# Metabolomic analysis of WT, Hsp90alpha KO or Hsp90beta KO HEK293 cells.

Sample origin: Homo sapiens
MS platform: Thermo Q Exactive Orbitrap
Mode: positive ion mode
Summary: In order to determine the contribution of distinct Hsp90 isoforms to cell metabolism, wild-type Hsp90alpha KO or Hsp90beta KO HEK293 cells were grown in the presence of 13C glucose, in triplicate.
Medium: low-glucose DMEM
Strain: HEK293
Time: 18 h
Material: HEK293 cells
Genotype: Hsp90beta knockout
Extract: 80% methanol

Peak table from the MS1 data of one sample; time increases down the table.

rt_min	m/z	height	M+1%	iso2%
15.51	545.981	1.8e5	18	20
15.51	528.011	1.7e5	-	-
15.51	562.993	6.1e4	-	-
15.51	592.010	4.7e4	-	-
15.51	548.991	4.0e4	55	-
15.51	568.994	3.7e4	-	-
15.51	561.943	3.3e4	-	-
15.51	581.004	2.9e4	-	-
15.51	202.144	2.6e4	-	-
15.53	550.998	1.3e5	19	-
15.53	152.056	5.3e4	-	-
15.56	269.976	5.1e4	-	-
15.56	567.963	4.8e4	-	-
15.58	76.076	4.4e4	-	-
15.60	698.109	9.2e4	19	30
15.60	703.125	6.6e4	37	-
15.60	643.941	5.0e4	-	-
15.60	648.958	3.8e4	-	-
15.60	175.134	3.0e4	-	-
15.60	141.102	2.6e4	-	-
15.64	127.098	3.2e4	-	-
15.64	720.088	2.6e4	-	-
15.66	317.059	1.0e5	-	-
15.66	193.143	5.4e4	-	-
15.66	70.065	4.1e4	-	-
15.66	386.206	3.7e4	-	-
15.68	349.230	9.2e4	-	-
15.68	415.036	4.7e4	-	-
15.68	153.066	4.4e4	-	-
15.68	111.092	4.3e4	-	-
15.68	371.212	3.6e4	-	-
15.68	169.133	3.5e4	-	-
15.70	175.111	2.1e5	-	-
15.70	130.097	1.7e5	-	-
15.70	175.125	1.4e5	-	-
15.70	175.129	6.7e4	-	-
15.70	154.097	6.6e4	-	-
15.70	138.091	6.1e4	-	-
15.70	179.090	4.3e4	-	-
15.70	357.075	2.8e4	-	-
15.73	295.077	3.2e5	7	-
15.73	158.092	2.4e5	-	-
15.73	175.127	1.9e5	-	-
15.73	151.096	1.3e5	-	-
15.73	158.037	5.7e4	-	-
15.75	219.083	1.0e5	-	-
15.75	395.975	3.5e4	-	-
15.75	319.119	3.0e4	-	-
15.77	124.076	5.3e4	-	-
15.77	392.129	3.7e4	-	-
15.77	143.118	2.8e4	-	-
15.79	136.089	9.2e4	-	-
15.79	321.912	2.8e4	-	-
15.79	390.959	2.8e4	-	-
15.81	191.128	2.7e4	-	-
15.83	140.082	4.5e4	-	-
15.85	598.067	3.5e5	20	9
15.85	604.088	2.5e5	15	23
15.85	405.009	1.8e5	11	11
15.85	603.023	1.3e5	18	-
15.85	603.084	6.4e4	-	-
15.85	607.098	4.2e4	-	-
15.85	601.077	4.2e4	34	-
15.85	755.152	4.0e4	-	-
15.85	186.112	3.0e4	-	-
15.85	608.101	2.7e4	-	-
15.87	609.104	1.1e5	-	-
15.87	614.060	4.1e4	-	-
15.87	581.041	3.4e4	-	-
15.87	187.108	3.3e4	-	-
15.90	422.035	1.2e5	-	-
15.90	609.043	8.7e4	-	-
15.90	410.026	4.5e4	-	-
15.90	761.172	2.9e4	-	-
15.92	625.005	4.0e4	-	-
15.92	427.052	3.4e4	-	-
15.92	631.025	2.9e4	-	-
15.94	378.114	4.2e4	-	-
15.96	156.138	3.0e4	-	-
15.98	189.134	1.3e5	-	-
16.00	272.020	4.9e4	-	-
16.00	94.065	3.0e4	-	-
16.03	132.077	5.8e4	-	-
16.03	199.169	3.3e4	-	-
16.05	294.001	3.4e4	-	-
16.09	364.098	3.0e4	-	-
16.11	117.102	5.6e4	-	-
16.16	316.961	2.8e4	-	-
16.22	300.983	3.6e4	-	-
16.27	206.055	3.6e4	-	-
16.29	115.095	6.6e4	-	-
16.29	132.077	5.0e4	-	-
16.29	142.050	3.2e4	-	-
16.31	102.124	4.9e4	-	-
16.31	222.000	3.0e4	-	-
16.33	372.009	2.8e4	-	-
16.40	460.836	3.3e4	-	-
16.40	396.873	2.7e4	-	-
16.45	155.081	4.6e4	-	-
16.49	234.077	8.5e4	-	-
16.51	263.027	5.0e4	-	-
16.51	259.961	4.3e4	-	-
16.53	240.925	1.4e5	-	-
16.58	360.883	4.1e4	-	-
16.58	297.916	3.5e4	-	-
16.58	458.847	3.2e4	-	-
16.60	158.922	3.9e4	-	-
16.69	382.865	5.8e4	-	-
16.69	284.888	4.6e4	-	-
16.69	418.855	3.3e4	-	-
16.69	220.925	2.7e4	-	-
16.69	300.891	2.6e4	-	-
16.73	183.975	1.6e5	-	-
16.73	440.837	2.7e4	-	-
16.78	456.858	3.0e4	-	-
16.80	262.907	2.8e5	-	-
16.80	339.923	4.4e4	-	-
16.82	168.123	6.2e4	-	-
16.82	186.912	3.6e4	-	-
16.82	170.117	3.0e4	-	-
16.84	204.922	2.6e4	-	-
17.00	149.060	3.3e4	-	-
17.06	236.113	4.4e4	-	-
17.06	331.002	3.6e4	-	-
17.08	300.645	2.7e4	-	-
17.10	486.000	7.9e4	-	-
17.10	188.176	7.4e4	-	-
17.10	135.055	5.4e4	-	-
17.10	258.060	5.4e4	-	-
17.10	507.981	2.8e4	-	-
17.10	517.046	2.7e4	-	-
17.12	665.128	3.6e5	29	14
17.12	304.066	2.7e5	13	6
17.12	391.284	1.5e5	-	-
17.12	687.110	1.3e5	26	16
17.12	388.022	1.1e5	17	-
17.12	276.071	9.9e4	-	-
17.12	660.172	9.0e4	40	-
17.12	360.032	8.6e4	-	-
17.12	194.045	8.1e4	-	-
17.12	406.055	6.7e4	36	-
17.12	109.084	6.7e4	-	-
17.12	543.984	6.0e4	-	-
17.12	522.004	5.9e4	-	-
17.12	212.055	5.6e4	-	-
17.12	428.037	5.4e4	-	-
17.12	385.072	3.9e4	-	-
17.12	442.023	2.9e4	-	-
17.12	169.097	2.8e4	-	-
17.12	785.086	2.8e4	-	-
17.12	709.092	2.7e4	-	-
17.12	382.014	2.7e4	-	-
17.15	464.018	2.3e5	15	-
17.15	339.103	1.0e5	-	-
17.15	286.055	6.0e4	-	-
17.15	401.050	3.6e4	-	-
17.15	465.993	2.8e4	-	-
17.17	135.101	3.5e4	-	-
17.17	464.004	3.2e4	-	-
17.17	146.154	2.9e4	-	-
17.17	279.159	2.6e4	-	-
17.19	204.123	3.8e4	-	-
17.19	583.977	3.6e4	-	-
17.23	74.060	2.8e5	-	-
17.23	145.133	3.4e4	-	-
17.23	234.133	3.2e4	-	-
17.25	217.107	4.3e4	-	-
17.25	304.248	3.3e4	-	-
17.30	118.123	6.5e4	-	-
17.32	113.071	4.7e4	-	-
17.32	149.023	3.0e4	-	-
17.34	160.097	3.5e4	-	-
17.36	122.096	3.0e5	-	-
17.36	131.118	1.9e5	-	-
17.36	104.992	8.4e4	-	-
17.36	211.096	3.2e4	-	-
17.36	124.024	2.7e4	-	-
17.38	195.977	2.9e5	-	-
17.38	166.051	5.3e4	-	-
17.38	219.977	4.9e4	-	-
17.38	168.946	3.6e4	-	-
17.38	184.045	2.6e4	-	-
17.41	116.143	6.2e4	-	-
17.41	139.087	5.7e4	-	-
17.41	320.891	4.0e4	-	-
17.41	262.982	2.7e4	-	-
17.43	200.932	2.1e5	-	-
17.43	244.896	9.6e4	-	-
17.43	204.045	5.0e4	-	-
17.43	102.131	4.2e4	-	-
17.43	361.905	3.5e4	-	-
17.43	323.949	2.8e4	-	-
17.43	284.959	2.6e4	-	-
17.45	136.076	8.6e4	-	-
17.45	225.072	7.8e4	-	-
17.45	263.941	7.6e4	-	-
17.45	342.873	7.4e4	-	-
17.45	222.005	6.2e4	-	-
17.45	284.888	5.2e4	-	-
17.45	247.004	5.0e4	-	-
